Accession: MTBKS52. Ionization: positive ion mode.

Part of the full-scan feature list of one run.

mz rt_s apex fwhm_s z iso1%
129.041 27 5.1e0 4 - -
105.965 28 5.1e0 6 - -
145.930 30 2.1e1 3 - -
114.975 30 1.0e1 5 - -
117.937 30 2.2e1 9 - -
157.038 32 4.7e0 3 - -
143.963 34 2.4e1 8 - -
184.990 34 4.1e0 5 - -
159.971 35 9.1e0 6 - -
130.972 36 3.9e1 4 - -
112.963 36 9.6e0 7 - -
139.035 37 9.1e0 3 - -
117.938 38 2.4e1 3 - -
186.957 38 2.2e1 6 - -
114.071 38 1.1e1 5 - -
107.065 38 3.0e0 2 - -
175.044 39 2.0e0 3 - -
158.967 40 6.7e1 13 - -
100.510 40 3.0e0 3 - -
146.170 41 1.0e2 5 - -
129.037 42 9.9e1 3 - -
726.883 42 6.4e1 4 - -
185.969 42 5.2e1 4 - -
498.910 43 1.1e2 4 - -
755.865 43 1.1e2 3 - -
269.958 43 1.0e2 4 - -
441.886 43 9.1e1 4 - -
870.840 43 8.9e1 3 - -
100.026 43 8.1e1 3 - -
898.778 43 4.4e1 3 - -
873.811 43 3.8e1 3 - -
131.039 43 1.9e1 3 - -
610.897 43 1.1e2 4 - -
141.966 43 9.7e1 4 - -
614.891 43 8.6e1 4 - -
868.862 43 8.3e1 4 - -
443.876 43 7.6e1 4 - -
497.902 43 5.7e1 4 - -
616.870 43 5.1e1 4 - -
110.265 43 4.9e1 3 - -
724.847 43 3.8e1 4 - -
240.938 43 2.6e1 3 - -
145.946 43 2.0e1 4 - -
270.953 44 1.1e2 4 - -
296.950 44 9.5e1 3 - -
300.907 44 7.8e1 3 - -
481.860 44 6.9e1 3 - -
582.899 44 5.9e1 3 - -
123.045 44 5.8e1 4 - -
133.005 44 4.5e1 3 - -
329.901 44 2.0e1 3 - -
112.970 44 1.1e2 4 - -
417.863 44 4.4e1 3 - -
1054.475 48 1.0e2 3 - -
1115.468 48 5.8e1 3 - -
718.638 50 7.1e1 3 - -
134.049 50 9.6e1 10 - -
336.955 51 4.8e1 4 - -
177.067 52 9.3e1 3 - -
298.997 52 5.3e1 4 - -
115.041 55 4.5e1 4 - -
120.065 55 2.7e1 4 - -
696.236 56 1.0e2 2 - -
1066.318 56 9.5e1 3 - -
690.199 56 8.8e1 2 - -
322.091 56 6.9e1 3 - -
462.197 57 6.6e1 4 - -
247.048 57 1.1e2 5 - -
133.064 57 3.5e1 5 - -
493.084 58 1.9e1 4 - -
304.158 59 2.5e1 5 - -
105.109 60 1.9e1 3 - -
463.073 62 5.8e1 4 - -
499.108 62 4.8e1 4 - -
368.000 62 1.6e1 4 - -
314.960 62 1.2e1 5 - -
738.144 63 3.2e1 6 - -
724.206 63 2.2e1 4 - -
494.026 63 2.7e1 4 - -
354.120 63 1.9e1 3 - -
106.046 63 1.3e1 4 - -
495.022 64 4.6e1 3 - -
397.042 65 2.8e1 4 - -
277.032 67 9.3e1 6 - -
233.994 68 1.7e1 5 - -
105.106 68 1.3e1 3 - -
169.016 69 2.6e1 7 - -
247.053 70 6.8e1 6 - -
104.065 70 5.2e0 5 - -
118.096 70 2.0e1 5 - -
114.074 70 8.4e0 3 - -
517.009 71 3.0e1 3 - -
203.043 71 1.0e1 4 - -
205.960 71 2.2e1 4 - -
111.039 72 1.2e1 4 - -
129.024 73 3.0e1 4 - -
169.021 73 1.2e1 4 - -
149.068 73 1.0e1 5 - -
276.124 74 9.6e1 5 - -
363.011 74 5.7e1 4 - -
